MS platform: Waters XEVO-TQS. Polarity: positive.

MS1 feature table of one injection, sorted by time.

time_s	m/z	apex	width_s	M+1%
321	740.331	7.4e6	14	-
323	295.049	1.2e7	29	-
323	294.985	1.2e7	27	-
323	810.431	1.1e7	22	-
323	294.921	1.1e7	18	-
323	294.857	1.1e7	20	-
323	294.729	1.1e7	37	-
323	769.524	1.1e7	80	-
323	788.025	9.7e6	24	-
323	294.664	8.2e6	22	-
325	772.341	4.1e7	6	-
325	810.047	9.1e6	22	-
325	812.288	8.8e6	20	-
325	238.060	6.7e6	45	-
327	464.016	1.4e7	8	-
327	788.409	1.0e7	10	-
327	740.139	8.4e6	10	-
327	237.804	7.6e6	47	-
329	762.034	2.9e7	8	-
329	762.162	2.8e7	10	-
329	235.947	2.8e7	84	-
329	762.290	2.6e7	12	-
329	762.482	2.6e7	10	-
329	762.354	2.4e7	12	-
329	762.098	2.4e7	8	-
329	761.970	2.1e7	10	-
329	761.906	2.0e7	8	-
329	235.499	1.9e7	86	-
329	761.842	1.4e7	31	-
329	237.932	8.3e6	47	-
329	237.420	5.6e6	27	-
331	806.462	1.9e7	6	-
331	806.398	1.7e7	39	-
331	806.206	1.6e7	39	-
331	768.371	1.6e7	61	-
331	768.627	1.4e7	63	-
331	149.051	8.1e6	20	-
333	235.563	2.4e7	59	-
333	768.179	1.2e7	61	-
333	790.330	9.8e6	20	-
333	177.867	8.1e6	37	-
333	237.868	6.8e6	49	-
333	178.316	6.3e6	47	-
333	324.951	5.6e6	14	-
335	768.692	1.5e7	59	-
335	768.115	1.3e7	57	-
335	235.371	1.3e7	86	-
335	767.923	7.3e6	51	-
335	324.887	5.3e6	14	-
337	227.751	1.3e8	8	-
337	228.519	1.2e8	8	-
337	250.098	1.2e8	8	-
337	250.227	1.2e8	8	-
337	250.034	1.1e8	8	-
337	250.162	1.1e8	8	-
337	249.970	1.1e8	8	-
337	227.687	1.1e8	8	-
337	250.355	1.1e8	8	-
337	249.906	1.0e8	8	-
337	250.291	9.7e7	8	-
337	249.842	9.7e7	8	-
337	249.778	9.5e7	10	-
337	250.419	8.6e7	8	-
337	228.583	8.2e7	8	-
337	249.714	8.0e7	8	-
337	250.483	7.6e7	8	-
337	228.647	6.5e7	8	-
337	249.650	6.3e7	8	-
337	227.623	6.1e7	10	-
337	250.547	5.3e7	6	-
337	228.711	4.6e7	8	-
337	193.172	3.9e7	6	-
337	229.160	3.8e7	8	-
337	250.611	3.6e7	6	-
337	193.108	3.6e7	8	-
337	193.044	3.5e7	8	-
337	233.962	3.5e7	57	-
337	193.300	3.4e7	6	-
337	229.096	3.4e7	6	-
337	229.224	3.4e7	6	-
337	192.916	3.3e7	8	-
337	229.032	3.1e7	6	-
337	229.288	3.0e7	6	-
337	233.770	3.0e7	57	-
337	233.834	3.0e7	82	-
337	192.852	3.0e7	6	-
337	234.026	2.9e7	57	-
337	233.898	2.9e7	57	-
337	229.416	2.9e7	6	-
337	229.352	2.8e7	6	-
337	228.775	2.8e7	8	-
337	211.038	2.8e7	6	-
337	192.788	2.7e7	6	-
337	228.839	2.7e7	6	-
337	233.642	2.7e7	82	-
337	236.203	2.6e7	82	-
337	210.846	2.4e7	6	-
337	211.166	2.4e7	6	-
337	234.218	2.3e7	63	-
337	210.910	2.2e7	6	-
337	233.514	2.1e7	59	-
337	192.660	2.1e7	6	-
337	234.282	1.9e7	59	-
337	292.808	1.7e7	29	-
337	292.872	1.7e7	33	-
337	293.128	1.7e7	31	-
337	293.064	1.6e7	39	-
337	251.315	1.6e7	8	-
337	293.192	1.6e7	31	-
337	292.744	1.6e7	33	-
337	293.256	1.5e7	37	-
337	292.936	1.5e7	35	-
337	293.320	1.5e7	37	-
337	234.346	1.4e7	57	-
337	266.299	1.4e7	8	-
337	293.000	1.4e7	37	-
337	266.363	1.4e7	10	-
337	266.107	1.4e7	8	-
337	266.235	1.3e7	8	-
337	293.384	1.3e7	39	-
337	292.615	1.3e7	16	-
337	265.978	1.3e7	8	-
337	266.427	1.2e7	8	-
337	234.410	1.2e7	35	-
337	266.171	1.2e7	10	-
337	293.448	1.2e7	29	-
337	265.914	1.0e7	10	-
337	266.042	1.0e7	8	-
337	233.322	9.7e6	33	-
337	265.786	9.4e6	8	-
337	194.069	9.2e6	12	-
337	238.188	8.3e6	31	-
337	194.261	7.9e6	10	-
337	237.740	7.9e6	43	-
337	836.551	6.9e6	33	-
340	234.090	2.9e7	57	-
340	235.691	2.7e7	84	-
340	234.154	2.7e7	82	-
340	233.706	2.7e7	59	-
340	235.627	2.6e7	86	-
340	233.578	2.5e7	86	-
340	233.450	2.0e7	80	-
340	235.435	1.8e7	61	-
340	233.386	1.6e7	63	-
340	792.442	1.4e7	29	-
340	792.314	1.4e7	24	-
340	792.378	1.3e7	27	-
340	792.186	1.2e7	18	-
340	792.634	1.2e7	12	-
340	792.250	1.2e7	8	-
340	792.570	1.1e7	20	-
340	792.506	1.0e7	16	-
340	792.122	8.9e6	18	-
340	322.838	5.6e6	14	-
342	235.755	2.7e7	86	-
342	264.890	2.0e7	8	-
342	265.018	1.9e7	8	-
342	265.082	1.9e7	8	-
342	265.210	1.8e7	8	-
342	264.954	1.7e7	8	-
342	265.338	1.7e7	8	-
342	265.402	1.3e7	14	-
342	768.948	1.2e7	35	-
342	836.359	1.0e7	39	-
342	836.039	8.4e6	14	-
342	836.231	7.1e6	29	-
342	836.615	6.7e6	16	-
342	836.167	6.4e6	10	-
344	235.819	2.9e7	88	-
344	148.923	7.6e6	27	-
344	177.739	6.6e6	29	-
344	237.676	5.4e6	20	-
346	177.996	7.4e6	39	-
346	177.803	7.3e6	37	-
346	235.307	7.1e6	29	-
346	148.794	6.4e6	20	-
346	73.995	5.7e6	24	-
348	302.988	1.6e7	16	-
348	303.885	6.1e6	10	-
348	311.120	5.1e6	18	-
350	329.177	2.6e7	12	-
350	329.241	2.5e7	10	-
350	329.305	2.4e7	12	-
350	329.048	2.1e7	8	-
350	328.856	2.0e7	10	-
350	309.263	1.1e7	8	-
350	309.135	1.1e7	12	-
350	309.007	1.1e7	8	-
350	309.199	1.0e7	12	-
350	308.943	9.9e6	8	-
350	309.327	9.0e6	10	-
350	308.879	8.9e6	12	-
350	237.484	8.1e6	24	-
350	309.391	8.0e6	10	-
350	178.252	7.6e6	31	-
352	280.193	1.5e7	63	-
352	279.937	1.4e7	116	-
352	178.060	7.8e6	33	-
352	217.057	6.8e6	16	-
352	122.987	6.5e6	22	-
352	216.993	5.7e6	12	-
352	217.121	5.6e6	18	-
354	171.912	1.6e7	8	-
354	280.129	1.5e7	47	-
354	171.976	1.5e7	8	-
354	172.232	1.3e7	10	-
354	172.168	1.2e7	10	-
354	172.104	1.1e7	18	-
354	172.040	1.1e7	18	-
354	171.720	1.0e7	18	-
354	171.784	9.0e6	18	-
354	74.059	6.3e6	29	-
354	122.923	6.2e6	29	-
356	279.041	7.0e7	369	-
356	279.297	6.0e7	281	-
356	279.617	2.0e7	47	-
356	279.745	1.7e7	188	-
356	279.873	1.4e7	90	-
356	279.809	1.3e7	283	-
356	280.322	1.3e7	43	-
356	100.124	1.1e7	43	-
356	99.868	1.1e7	33	-
356	100.252	1.0e7	43	-
356	177.931	7.9e6	31	-
356	73.867	7.7e6	27	-
356	237.996	6.9e6	45	-
356	280.514	6.3e6	31	-
356	236.459	5.2e6	22	-
356	358.566	4.9e6	22	-
358	194.133	2.8e7	14	-
358	194.005	2.6e7	6	-
358	194.069	2.4e7	6	-
358	193.876	2.3e7	6	-
358	194.197	2.3e7	6	-
358	194.261	1.9e7	8	-
358	194.325	1.8e7	14	-
358	280.386	1.1e7	75	-
358	280.450	1.1e7	39	-
358	146.105	1.0e7	47	-
358	100.188	9.9e6	53	-
358	178.124	8.0e6	37	-
358	73.739	5.2e6	24	-
360	279.681	1.6e7	118	-
360	280.065	1.6e7	96	-
360	99.932	1.2e7	45	-
360	99.804	1.2e7	41	-
360	145.785	1.1e7	57	-
360	99.612	8.2e6	31	-
360	100.316	8.1e6	35	-
360	122.795	4.4e6	12	-
362	146.361	1.6e7	80	-
362	100.060	1.2e7	39	-
362	178.188	7.1e6	37	-
362	99.548	6.9e6	29	-
362	123.115	5.5e6	14	-
364	101.982	6.0e6	14	-
366	419.199	2.5e7	8	-
366	419.071	2.4e7	8	-
366	760.689	2.1e7	18	-
366	760.881	2.0e7	10	-
366	761.201	1.2e7	18	-
366	761.522	7.7e6	20	-
366	358.886	6.4e6	22	-
366	123.179	6.2e6	22	-
366	359.078	6.0e6	22	-
366	101.789	5.4e6	10	-
368	279.169	6.7e7	373	-
368	760.241	2.9e7	16	-
368	760.049	2.9e7	16	-
368	759.985	2.7e7	18	-
368	760.113	2.7e7	16	-
368	759.921	2.7e7	16	-
368	786.040	2.4e7	16	-
368	147.386	2.4e7	67	-
368	760.433	2.3e7	18	-
368	786.809	2.2e7	16	-
368	785.977	1.9e7	14	-
368	787.065	1.8e7	14	-
368	787.193	1.7e7	16	-
368	787.513	1.6e7	16	-
368	280.001	1.4e7	306	-
368	99.996	1.1e7	37	-
368	145.913	1.1e7	59	-
368	99.740	1.1e7	31	-
368	146.297	8.5e6	45	-
368	145.593	8.3e6	47	-
368	784.312	8.1e6	12	-
368	99.676	8.0e6	37	-
368	784.696	7.7e6	8	-
368	784.632	6.6e6	8	-
368	359.270	6.0e6	18	-
370	760.625	2.7e7	14	-
370	760.369	2.6e7	18	-
370	145.465	2.1e7	65	-
370	757.872	2.1e7	18	-
370	787.641	1.6e7	16	-
370	760.945	1.4e7	12	-
370	139.381	1.1e7	20	-
372	97.627	2.3e7	20	-
372	787.449	1.7e7	16	-
372	138.484	1.5e7	20	-
374	329.113	7.9e7	12	-
374	329.048	7.7e7	14	-
374	328.984	7.7e7	14	-
374	328.728	7.5e7	16	-
374	328.792	7.3e7	14	-
374	329.177	7.1e7	14	-
374	328.664	6.5e7	16	-
374	329.241	6.3e7	16	-
374	329.305	5.7e7	12	-
374	328.536	5.3e7	16	-
374	328.472	5.2e7	16	-
374	343.007	5.0e7	6	-
376	327.064	1.3e8	8	-
376	327.000	1.3e8	8	-
376	326.871	1.3e8	8	-
376	326.936	1.3e8	8	-
376	326.743	1.2e8	8	-
376	326.807	1.2e8	10	-
376	327.128	1.2e8	10	-
376	327.192	1.2e8	8	-
376	326.679	1.1e8	8	-
376	327.256	1.1e8	8	-
376	326.615	1.1e8	8	-
376	327.320	9.9e7	10	-
376	326.551	8.7e7	12	-
376	326.487	8.2e7	12	-
376	328.920	7.7e7	12	-
376	328.856	7.6e7	12	-
376	327.384	6.6e7	10	-
378	491.419	1.3e8	6	-
378	832.966	1.3e8	6	-
378	613.124	1.3e8	8	-
378	833.030	1.3e8	6	-
378	567.926	1.3e8	8	-
378	447.562	1.3e8	6	-
378	447.690	1.3e8	6	-
378	469.651	1.3e8	6	-
378	567.862	1.3e8	8	-
378	469.715	1.3e8	6	-
378	789.561	1.3e8	6	-
378	447.050	1.3e8	6	-
378	469.074	1.3e8	6	-
378	833.414	1.3e8	6	-
378	447.754	1.3e8	6	-
378	447.818	1.3e8	6	-
378	469.010	1.3e8	6	-
378	745.709	1.3e8	6	-
378	446.986	1.3e8	6	-
378	743.788	1.3e8	6	-
378	491.611	1.3e8	6	-
378	491.547	1.3e8	6	-
378	468.882	1.3e8	6	-
378	446.922	1.3e8	6	-
378	491.675	1.3e8	6	-
378	787.833	1.3e8	12	-
378	469.779	1.3e8	6	-
378	568.630	1.3e8	10	-
378	468.946	1.3e8	6	-
378	833.478	1.3e8	6	-
378	491.163	1.3e8	6	-
378	446.858	1.3e8	6	-
378	831.877	1.3e8	6	-
378	833.542	1.2e8	6	-
378	789.625	1.2e8	6	-
378	469.843	1.2e8	6	-
378	745.773	1.2e8	6	-
378	567.797	1.2e8	10	-
378	491.099	1.2e8	6	-
378	745.837	1.2e8	6	-
378	789.690	1.2e8	6	-
378	447.882	1.2e8	6	-
378	468.818	1.2e8	6	-
378	833.606	1.2e8	8	-
378	745.901	1.2e8	6	-
378	446.794	1.1e8	6	-
378	491.803	1.1e8	6	-
378	491.035	1.1e8	6	-
378	568.758	1.1e8	12	-
378	490.907	1.0e8	6	-
378	491.931	1.0e8	6	-
378	448.010	1.0e8	6	-
378	491.867	9.7e7	6	-
378	789.754	9.7e7	6	-
378	468.754	9.6e7	6	-
378	833.670	9.6e7	6	-
378	789.818	9.1e7	6	-
378	433.413	8.9e7	12	-
378	833.734	8.4e7	10	-
378	789.882	8.3e7	6	-
378	446.730	8.3e7	6	-
378	470.099	8.1e7	6	-
378	535.787	8.1e7	14	-
378	492.059	7.9e7	6	-
378	790.138	7.3e7	6	-
378	468.690	5.9e7	6	-
378	834.118	5.6e7	10	-
380	433.157	1.1e8	10	-
380	433.285	1.1e8	10	-
380	433.221	1.1e8	12	-
